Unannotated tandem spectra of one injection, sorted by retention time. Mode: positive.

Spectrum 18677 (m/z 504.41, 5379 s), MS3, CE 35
263.2809:5.5%
309.4241:4.4%
417.2542:5.4%
443.8570:8.7%
444.6505:34.1%
445.3484:100.0%

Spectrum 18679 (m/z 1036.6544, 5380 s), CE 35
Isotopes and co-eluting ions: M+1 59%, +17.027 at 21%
354.1560:4.4%
441.1956:10.0%
467.2930:11.5%
536.3176:6.8%
554.2834:8.6%
562.3713:4.1%
570.5420:4.6%
580.3557:13.2%
661.4258:10.2%
667.4801:6.8%
677.3840:5.6%
678.3030:6.0%
679.3835:20.5%
685.4630:100.0%
697.6625:4.8%
776.4890:4.1%
794.5206:9.8%
810.4742:15.6%
879.4398:4.5%
889.4207:9.0%
907.4596:22.4%
923.7507:4.2%
925.7469:10.2%
1002.5599:16.3%
1010.7515:7.9%
1020.1672:26.4%
1020.8201:67.1%

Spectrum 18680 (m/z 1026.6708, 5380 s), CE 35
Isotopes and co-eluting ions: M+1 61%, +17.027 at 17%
456.1824:23.7%
502.3253:13.0%
508.1275:24.8%
526.9591:8.5%
549.2931:7.8%
553.5770:45.2%
558.9796:57.1%
566.9174:8.5%
572.5043:12.2%
573.1239:8.5%
581.3840:16.5%
611.5909:16.7%
668.8490:7.8%
671.4324:21.9%
695.4527:8.5%
772.7932:10.0%
813.3134:12.2%
868.3654:14.5%
895.0208:10.0%
897.6984:71.5%
977.4532:17.4%
1008.4341:83.3%
1009.5170:100.0%

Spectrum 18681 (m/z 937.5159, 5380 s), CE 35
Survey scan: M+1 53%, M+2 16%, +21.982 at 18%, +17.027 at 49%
266.0273:38.5%
299.1747:36.5%
316.9580:13.7%
402.6713:46.2%
416.1776:54.0%
472.4293:13.8%
489.2341:32.6%
499.5043:48.7%
663.2712:35.7%
699.2535:36.5%
724.4784:20.4%
736.2778:39.7%
759.6469:18.2%
767.3524:28.9%
770.3391:10.5%
808.1907:17.8%
823.5634:96.9%
878.7332:77.5%
901.9741:19.6%
918.3589:9.4%
919.5926:35.3%
920.6092:100.0%

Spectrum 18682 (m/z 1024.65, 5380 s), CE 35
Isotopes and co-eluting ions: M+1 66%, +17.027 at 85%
396.3589:4.6%
437.3351:6.1%
455.3301:11.7%
459.3907:5.8%
552.3018:10.2%
569.8162:5.3%
570.4347:34.0%
580.5338:5.4%
602.6696:4.5%
647.3768:4.1%
651.5609:4.7%
665.2936:14.0%
666.9175:5.3%
669.6449:8.5%
671.2520:17.6%
683.5111:6.3%
685.3692:38.7%
782.3134:6.5%
810.5013:4.7%
814.2480:25.6%
853.7103:9.4%
893.4030:6.5%
988.4050:16.1%
1006.4529:100.0%

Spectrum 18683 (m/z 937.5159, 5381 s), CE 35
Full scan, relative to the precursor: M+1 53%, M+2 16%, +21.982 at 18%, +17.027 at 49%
342.4061:12.9%
391.2902:28.8%
520.2250:12.3%
523.3542:15.1%
536.2057:23.8%
589.3206:9.4%
631.3570:15.0%
636.4171:18.8%
651.2111:12.8%
656.8441:20.0%
678.1929:9.7%
689.3471:24.5%
708.5721:11.7%
730.6011:22.5%
737.0063:10.3%
788.4302:18.1%
790.9240:30.1%
792.3871:33.9%
804.4601:19.4%
805.4412:100.0%
822.2947:29.1%
842.7772:9.9%
868.3111:17.7%
876.2290:41.2%
880.1833:24.0%
893.6875:22.9%
919.7109:49.2%
920.6970:43.8%

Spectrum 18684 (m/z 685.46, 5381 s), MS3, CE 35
209.2789:4.4%
227.2148:8.4%
281.5747:7.0%
328.2110:9.1%
342.1781:6.1%
395.1879:32.3%
409.0757:6.5%
423.2581:19.1%
437.3433:5.8%
441.3378:100.0%
454.8785:4.6%
455.4821:6.6%
459.4592:9.2%
467.5801:4.4%
507.7467:11.2%
508.3715:6.5%
509.5305:5.5%
524.6290:4.6%
526.4282:8.1%
536.3011:7.6%
554.4124:44.1%
568.3113:4.4%
572.3110:6.9%
667.4905:27.7%

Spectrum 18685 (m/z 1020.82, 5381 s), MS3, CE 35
336.4420:8.5%
354.5642:7.8%
395.2733:8.0%
423.5556:9.4%
449.2826:7.7%
548.4492:8.7%
550.5082:7.6%
554.3258:30.4%
562.2219:22.4%
579.6105:9.6%
621.7207:9.9%
643.5806:10.2%
667.6501:42.2%
678.4663:16.4%
679.4751:48.4%
685.5378:84.2%
731.1570:11.7%
743.0997:9.5%
758.2274:13.2%
776.4640:15.1%
794.5443:20.4%
808.4413:8.3%
843.3743:14.8%
849.8165:8.1%
861.8474:11.7%
889.3148:25.3%
907.7681:30.3%
1002.5347:100.0%

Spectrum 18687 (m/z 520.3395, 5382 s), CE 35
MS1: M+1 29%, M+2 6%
184.0215:16.4%
502.4489:100.0%
503.4328:29.6%

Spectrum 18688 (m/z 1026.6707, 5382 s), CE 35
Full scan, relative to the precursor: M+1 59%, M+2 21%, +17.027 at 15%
441.2753:33.5%
457.5049:27.8%
466.7299:6.1%
502.5010:24.9%
508.0052:31.0%
554.1605:100.0%
571.4358:23.3%
582.5095:37.5%
671.6459:46.9%
685.3177:7.4%
687.6528:9.7%
735.4983:30.3%
753.6892:47.5%
771.1326:19.4%
773.1702:43.9%
785.3169:9.4%
801.2365:21.5%
815.1725:10.5%
852.5436:12.7%
865.5773:37.6%
880.6505:43.3%
946.5851:9.4%
973.6027:27.7%
978.4272:37.6%
991.2397:37.8%
1008.9606:98.4%
1009.7690:39.5%

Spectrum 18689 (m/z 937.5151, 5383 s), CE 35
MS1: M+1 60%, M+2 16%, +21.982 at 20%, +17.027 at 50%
549.3345:100.0%
644.3699:15.9%
804.6132:57.1%
815.2019:12.8%
819.1979:54.9%
835.5005:15.7%
863.2563:39.6%
920.3975:40.1%

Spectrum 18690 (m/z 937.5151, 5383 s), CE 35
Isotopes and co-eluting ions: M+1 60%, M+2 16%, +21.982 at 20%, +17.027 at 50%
286.1624:13.2%
365.3307:40.6%
375.6539:38.9%
446.8765:19.0%
465.2095:19.9%
502.7086:98.2%
536.0789:15.0%
543.7458:28.9%
553.4320:34.4%
593.6192:15.1%
611.5851:14.2%
629.9420:17.1%
636.2868:24.4%
677.2422:17.1%
687.3868:28.2%
704.6401:34.6%
710.3936:35.6%
718.1777:13.9%
735.4431:47.8%
736.4118:38.5%
808.3433:100.0%
811.3207:19.9%
814.2789:52.8%
815.7723:17.6%
816.4583:57.9%
892.3538:14.7%
920.0804:43.5%
920.9845:62.1%

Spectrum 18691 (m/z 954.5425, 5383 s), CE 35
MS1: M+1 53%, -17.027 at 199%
270.1404:16.9%
475.2548:9.2%
483.5317:10.0%
520.6799:24.1%
538.5034:8.9%
555.2335:11.7%
561.4004:12.1%
574.0923:22.4%
581.3481:11.5%
610.4841:10.7%
629.5179:55.1%
655.8046:34.0%
685.0779:24.0%
687.8694:21.2%
691.8311:13.3%
712.8069:17.3%
723.1408:34.3%
742.6891:36.3%
748.3223:11.8%
780.7973:22.3%
792.1283:9.7%
822.2281:18.0%
832.1755:34.2%
833.0837:21.5%
871.8531:28.1%
895.5774:29.2%
897.5858:15.1%
936.4150:100.0%

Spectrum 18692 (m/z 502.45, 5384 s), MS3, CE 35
443.2978:100.0%
444.3740:15.6%

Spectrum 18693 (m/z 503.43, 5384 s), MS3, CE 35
443.2381:10.3%
444.3048:100.0%

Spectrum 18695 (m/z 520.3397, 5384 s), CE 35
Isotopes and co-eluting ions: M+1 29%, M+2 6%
184.0233:16.5%
502.4528:100.0%
503.4153:23.9%

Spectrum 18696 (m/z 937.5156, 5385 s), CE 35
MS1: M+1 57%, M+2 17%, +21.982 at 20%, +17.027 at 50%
307.1382:19.7%
373.3234:48.0%
388.1385:18.9%
477.1700:25.9%
496.4866:20.0%
554.1899:33.6%
565.8925:22.8%
594.1094:22.4%
595.8292:16.7%
599.4766:14.6%
604.2686:34.4%
610.0051:18.5%
690.1873:44.3%
695.8732:15.0%
707.7599:24.5%
762.1157:21.4%
770.5703:28.0%
775.8729:20.6%
779.6505:47.6%
788.2974:44.6%
822.3403:60.4%
865.9968:21.7%
872.8156:28.8%
875.1484:36.0%
901.2350:79.4%
902.4166:14.7%
919.0637:100.0%
920.4698:51.8%

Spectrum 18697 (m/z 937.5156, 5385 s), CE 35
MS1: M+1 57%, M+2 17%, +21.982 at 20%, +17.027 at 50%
443.3120:10.5%
445.2563:30.2%
554.1329:10.3%
595.5468:36.9%
599.4705:20.7%
608.5834:22.1%
629.8392:40.3%
636.1653:9.6%
675.2139:13.5%
679.2607:12.9%
706.2022:10.4%
718.4766:14.9%
736.5609:95.3%
753.9763:18.1%
766.6713:11.3%
790.3046:9.5%
796.6008:9.6%
798.5856:33.5%
799.4450:8.6%
801.5123:19.1%
808.4612:39.5%
832.5571:11.3%
858.8255:28.4%
891.7685:13.6%
918.8779:34.7%
920.1483:100.0%
920.8083:31.5%
921.9632:42.3%

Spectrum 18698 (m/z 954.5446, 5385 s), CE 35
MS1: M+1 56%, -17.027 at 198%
479.8011:15.5%
503.9950:7.4%
510.0734:8.4%
540.7939:15.3%
544.2216:19.3%
563.4233:17.8%
613.3923:6.4%
629.5624:6.8%
644.9855:10.2%
676.6103:11.5%
685.3380:6.9%
686.5047:13.6%
690.4006:18.4%
699.0646:7.6%
742.5700:31.3%
775.6677:36.0%
780.7167:73.4%
782.9423:15.8%
822.3298:12.6%
841.1230:22.5%
888.5092:31.0%
895.6794:18.3%
899.1838:20.7%
909.6417:12.2%
935.4633:100.0%
936.6292:80.5%
937.4117:7.0%

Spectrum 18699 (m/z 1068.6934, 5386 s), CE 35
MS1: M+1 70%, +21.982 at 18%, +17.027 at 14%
298.9363:35.5%
395.4263:18.0%
554.0209:27.9%
701.8203:47.1%
719.8584:19.4%
720.7749:45.3%
724.7216:37.8%
725.4352:20.3%
822.8096:38.3%
858.6357:27.3%
867.1458:62.7%
880.2887:59.4%
890.1719:22.4%
897.8035:19.8%
898.8197:18.9%
901.7701:17.1%
902.6785:22.6%
921.9385:14.3%
927.7598:45.7%
945.4921:22.7%
955.9718:49.5%
971.2671:47.5%
994.7345:24.5%
1007.6716:56.8%
1024.9229:35.3%
1049.7207:21.4%
1050.7698:62.3%
1051.8824:100.0%

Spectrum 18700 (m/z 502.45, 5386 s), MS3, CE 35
162.9818:4.4%
443.3113:100.0%
444.4326:14.5%

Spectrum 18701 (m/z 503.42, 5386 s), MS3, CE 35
443.3159:22.1%
444.3164:100.0%

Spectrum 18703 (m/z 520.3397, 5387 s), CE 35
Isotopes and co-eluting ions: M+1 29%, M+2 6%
184.0394:16.9%
502.4713:100.0%
503.4276:27.9%

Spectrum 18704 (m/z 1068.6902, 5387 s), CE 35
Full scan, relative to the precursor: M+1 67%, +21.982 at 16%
709.4032:24.6%
725.4999:59.3%
726.4680:46.9%
748.3691:23.5%
790.7391:54.2%
822.4824:28.0%
824.4304:11.7%
882.8002:42.0%
889.5011:27.8%
941.2780:32.8%
952.7656:11.7%
954.6017:25.0%
955.7435:21.4%
963.5676:12.9%
1050.1169:25.3%
1050.7273:100.0%

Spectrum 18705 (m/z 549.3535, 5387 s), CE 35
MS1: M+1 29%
368.2043:100.0%

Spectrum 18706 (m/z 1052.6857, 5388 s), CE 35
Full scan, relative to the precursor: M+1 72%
481.2549:6.8%
554.4089:6.0%
576.2245:6.7%
594.3179:12.5%
667.4801:4.9%
685.4705:72.5%
693.5260:9.2%
822.4904:4.5%
893.5557:5.0%
903.5145:10.3%
921.4752:16.4%
939.6416:5.4%
1016.5706:15.7%
1024.6204:4.1%
1034.6636:100.0%

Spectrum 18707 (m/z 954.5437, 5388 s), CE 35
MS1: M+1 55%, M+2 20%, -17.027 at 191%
593.5349:55.8%
606.1792:47.5%
656.3110:73.4%
676.5836:45.3%
771.6440:40.6%
832.9191:17.6%
836.6583:87.0%
936.4070:100.0%

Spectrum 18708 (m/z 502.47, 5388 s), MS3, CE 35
443.2904:100.0%
444.3232:15.9%

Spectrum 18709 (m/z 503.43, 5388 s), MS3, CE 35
443.3084:10.9%
444.4208:100.0%

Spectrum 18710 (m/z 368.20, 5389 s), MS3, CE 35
340.1921:100.0%

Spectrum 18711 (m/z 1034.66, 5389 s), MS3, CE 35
334.3521:10.5%
346.8532:35.7%
445.1835:21.0%
451.3828:9.1%
463.3603:13.4%
554.2977:14.5%
576.2694:15.9%
594.6403:26.5%
647.2776:10.2%
649.2474:8.8%
657.4804:12.1%
667.6288:11.8%
675.6397:12.2%
685.5027:46.6%
689.4958:36.7%
691.4194:8.6%
693.7455:23.4%
758.5833:8.6%
772.4593:12.3%
790.3043:8.6%
802.6525:9.1%
806.7034:11.2%
846.2538:17.1%
885.4886:10.3%
903.5156:36.2%
921.7477:34.5%
988.8984:11.3%
1016.5820:100.0%

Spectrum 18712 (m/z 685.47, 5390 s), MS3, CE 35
253.2603:4.2%
281.2182:5.5%
325.2345:9.2%
326.3981:12.1%
328.3330:8.0%
342.0400:10.8%
395.2980:20.6%
396.3187:4.6%
423.3722:16.4%
436.8139:5.6%
441.2801:100.0%
455.0811:17.4%
507.9105:24.3%
508.9691:12.6%
536.6181:13.7%
554.4077:33.5%
572.3825:11.4%
639.5441:8.0%
649.5615:21.1%
667.5416:17.2%

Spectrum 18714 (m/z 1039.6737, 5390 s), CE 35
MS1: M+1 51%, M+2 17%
502.3949:30.3%
520.4355:100.0%
534.4646:9.3%
623.3781:8.6%
685.5060:12.5%
686.3914:7.2%
980.7386:4.3%
1020.7795:20.5%
1021.6259:18.4%

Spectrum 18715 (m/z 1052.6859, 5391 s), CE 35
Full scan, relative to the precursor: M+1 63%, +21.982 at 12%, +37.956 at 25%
441.1957:4.2%
481.1975:7.6%
554.2455:6.8%
576.3365:4.9%
594.3122:15.1%
667.4971:8.4%
685.4962:77.1%
693.4912:8.4%
709.6303:7.4%
790.4937:5.6%
806.6602:5.1%
808.0686:7.8%
824.5471:8.9%
893.4114:7.9%
903.5160:13.5%
921.5679:23.0%
939.4861:12.9%
1016.5894:13.9%
1024.7405:4.7%
1034.5782:100.0%

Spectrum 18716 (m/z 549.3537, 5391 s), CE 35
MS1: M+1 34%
368.2685:100.0%

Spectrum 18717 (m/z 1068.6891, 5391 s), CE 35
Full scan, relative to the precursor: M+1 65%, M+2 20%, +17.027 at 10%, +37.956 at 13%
390.7964:26.1%
479.2943:29.0%
509.5637:48.3%
522.5708:45.6%
669.9667:60.7%
790.9090:100.0%
823.5746:23.3%
824.6327:77.6%
953.4904:48.3%
965.5160:69.6%
1008.1763:55.6%
1050.6943:69.5%

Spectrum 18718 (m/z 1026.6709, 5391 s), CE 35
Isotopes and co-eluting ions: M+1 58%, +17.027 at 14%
309.2312:61.2%
556.6846:50.6%
897.7203:60.3%
923.3539:80.6%
973.0387:68.2%
992.4023:55.6%
1010.3235:100.0%
1010.9449:50.6%

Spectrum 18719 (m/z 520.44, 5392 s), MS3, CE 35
184.0973:25.0%
502.4541:100.0%

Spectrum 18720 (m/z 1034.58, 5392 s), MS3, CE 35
386.1399:8.1%
441.2035:21.1%
455.5231:8.3%
463.2343:24.0%
481.1261:10.7%
554.2045:6.1%
578.3420:8.5%
621.5824:7.3%
667.6213:29.9%
675.4216:15.4%
685.5878:32.8%
691.2423:8.8%
693.5699:12.0%
762.6836:8.7%
788.8357:9.9%
790.4895:42.5%
806.6831:48.0%
824.7562:16.8%
845.5786:11.1%
858.2365:15.7%
875.8896:13.3%
884.3630:11.3%
891.9089:6.2%
903.5283:7.9%
916.0443:9.4%
1006.3395:6.1%
1016.7328:100.0%
1017.8276:15.6%

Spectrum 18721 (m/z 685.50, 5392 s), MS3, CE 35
212.9861:6.3%
226.2091:9.8%
227.2807:15.3%
269.4284:6.9%
328.3312:7.0%
340.3842:13.0%
341.8722:24.3%
359.7404:12.9%
395.0385:35.0%
409.1686:5.1%
427.6896:5.7%
437.1348:13.6%
441.3343:100.0%
455.1285:4.7%
459.2933:29.4%
508.1578:36.0%
515.6274:5.9%
518.4465:4.3%
526.5126:14.6%
536.2646:21.6%
540.6298:4.4%
552.3588:5.8%
554.3981:53.7%
572.5043:9.8%
632.6113:12.5%
639.6711:7.0%
649.2864:11.6%
667.5728:49.8%

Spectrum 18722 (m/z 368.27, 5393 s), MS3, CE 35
340.2143:100.0%

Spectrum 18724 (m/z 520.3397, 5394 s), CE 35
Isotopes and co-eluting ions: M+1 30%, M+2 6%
184.0770:13.5%
502.4713:100.0%

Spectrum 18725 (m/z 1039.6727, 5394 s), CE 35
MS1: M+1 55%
502.4428:28.3%
520.4370:100.0%
554.7861:4.7%
623.5084:8.6%
685.4036:11.1%
686.3938:4.6%
1021.5337:14.8%

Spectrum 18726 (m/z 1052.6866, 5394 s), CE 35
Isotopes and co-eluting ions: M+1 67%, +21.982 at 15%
594.2913:8.9%
667.2867:11.0%
685.3813:80.9%
709.4755:4.7%
711.7214:5.0%
807.8081:4.7%
808.4727:7.8%
893.4189:6.1%
903.5398:7.6%
921.3745:15.9%
939.6758:11.4%
971.6235:5.9%
1016.5220:22.7%
1034.5591:100.0%

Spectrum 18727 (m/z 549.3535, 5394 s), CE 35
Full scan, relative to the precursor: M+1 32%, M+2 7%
181.9943:6.7%
368.1976:100.0%

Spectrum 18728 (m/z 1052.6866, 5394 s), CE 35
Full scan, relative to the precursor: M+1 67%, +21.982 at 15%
441.2433:5.5%
481.3025:13.0%
508.3135:5.2%
554.3912:4.9%
594.2852:17.9%
595.2092:5.6%
667.4783:7.6%
668.6224:5.3%
675.2742:5.9%
685.4435:100.0%
686.4934:37.6%
693.3190:9.2%
694.4998:5.2%
807.7679:5.1%
808.5631:5.4%
824.6495:6.3%
825.6328:5.8%
893.5161:6.5%
903.5070:8.0%
904.5007:8.5%
921.4966:23.4%
922.6537:14.7%
939.7219:8.6%
1016.5874:9.2%
1017.6899:7.6%
1025.6891:6.2%
1034.6534:82.6%
1035.6580:82.0%

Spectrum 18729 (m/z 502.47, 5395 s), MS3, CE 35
443.4297:100.0%

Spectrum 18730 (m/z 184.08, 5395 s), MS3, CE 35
59.9163:15.2%
82.3563:7.6%
86.0131:100.0%

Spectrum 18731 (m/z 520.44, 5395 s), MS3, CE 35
184.0860:38.6%
258.2459:4.1%
283.9916:4.5%
502.4114:100.0%

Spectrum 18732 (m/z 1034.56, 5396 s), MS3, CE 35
350.3304:25.1%
368.2321:31.0%
441.3602:37.5%
463.0711:32.5%
481.1791:78.1%
547.9543:20.4%
572.4669:28.7%
657.1133:26.5%
663.3228:25.8%
667.5128:77.3%
685.5962:100.0%
709.5449:22.2%
772.4386:64.0%
776.6084:31.6%
790.3958:80.6%
806.6642:87.8%
808.6844:24.6%
820.4420:31.6%
822.5287:54.0%
875.4791:34.5%
901.7112:52.8%
903.7429:29.9%
921.6082:26.3%
935.5701:37.4%
998.6338:22.5%
1006.8315:43.4%
1016.1444:54.9%
1016.9460:60.5%

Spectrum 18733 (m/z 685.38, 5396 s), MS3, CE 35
199.3545:6.6%
201.0085:11.0%
226.5075:7.2%
227.1281:20.0%
326.2071:7.1%
342.0936:17.4%
360.2075:23.4%
368.5256:8.3%
395.1524:33.5%
411.4630:11.7%
422.8449:11.4%
427.7042:9.4%
439.3104:9.2%
441.3683:100.0%
455.3206:27.3%
459.3367:21.6%
481.2830:6.8%
508.3944:30.2%
509.3557:8.1%
526.3663:16.5%
536.3432:29.6%
550.5220:7.7%
554.3298:74.6%
568.4857:27.3%
572.4131:7.3%
639.3482:17.0%
649.3536:6.5%
667.3608:45.8%

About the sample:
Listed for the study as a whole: food metagenome, blank sample
Instrument: LTQ-FT (Thermo Fisher Scientific)
Sample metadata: food: Natto; organism: food metagenome
Study: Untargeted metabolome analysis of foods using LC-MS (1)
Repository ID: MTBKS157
